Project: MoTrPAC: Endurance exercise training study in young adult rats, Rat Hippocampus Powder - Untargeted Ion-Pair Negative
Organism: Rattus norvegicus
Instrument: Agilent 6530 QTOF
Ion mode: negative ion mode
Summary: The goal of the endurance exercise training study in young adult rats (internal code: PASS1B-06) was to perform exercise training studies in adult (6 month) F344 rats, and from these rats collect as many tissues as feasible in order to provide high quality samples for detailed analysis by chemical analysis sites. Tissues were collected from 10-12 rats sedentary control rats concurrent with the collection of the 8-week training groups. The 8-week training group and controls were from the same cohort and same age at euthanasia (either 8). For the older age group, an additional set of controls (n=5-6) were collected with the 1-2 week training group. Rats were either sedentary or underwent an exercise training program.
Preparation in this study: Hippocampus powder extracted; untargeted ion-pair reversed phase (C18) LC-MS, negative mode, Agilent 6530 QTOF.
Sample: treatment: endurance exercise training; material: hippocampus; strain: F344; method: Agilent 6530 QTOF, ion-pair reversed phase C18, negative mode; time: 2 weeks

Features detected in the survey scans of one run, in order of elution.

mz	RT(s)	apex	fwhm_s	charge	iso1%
1155.975	7	5.3e3	4	-	-
574.943	10	1.5e3	5	-	-
545.009	14	1.2e3	29	-	-
614.918	18	1.2e3	10	-	-
532.924	23	1.2e3	16	-	-
718.915	23	1.0e3	12	-	-
734.882	24	1.1e3	6	-	-
592.943	28	1.3e3	11	-	-
574.950	29	1.3e3	6	-	-
692.911	34	1.1e3	16	-	-
234.975	42	1.6e3	21	-	-
550.884	42	1.2e3	11	-	-
482.981	43	1.2e3	51	-	-
634.882	44	1.2e3	43	-	-
532.920	45	1.5e3	17	-	-
217.003	46	2.3e3	19	-	-
674.943	46	1.3e3	17	-	-
574.958	46	1.3e3	16	-	-
616.929	47	1.3e3	11	-	-
638.971	48	1.1e3	28	-	-
698.930	49	1.2e3	12	-	-
616.943	50	1.4e3	7	-	-
334.978	50	1.1e3	18	-	-
392.968	51	1.1e3	7	-	-
61.989	53	1.4e3	8	-	-
640.953	53	1.3e3	17	-	-
638.956	53	1.0e3	7	-	-
562.985	54	1.6e3	6	-	-
574.950	55	1.7e3	9	-	-
716.929	55	1.0e3	10	-	-
552.884	56	1.2e3	19	-	-
700.927	56	1.1e3	42	-	-
116.929	57	3.3e3	14	-	-
1037.930	57	3.0e3	32	-	-
158.940	58	1.9e3	7	-	-
620.995	59	3.5e3	4	-	-
731.051	60	4.7e3	10	-	-
1102.968	60	3.8e3	6	-	-
685.000	60	3.2e3	14	-	-
813.055	60	2.9e3	11	-	-
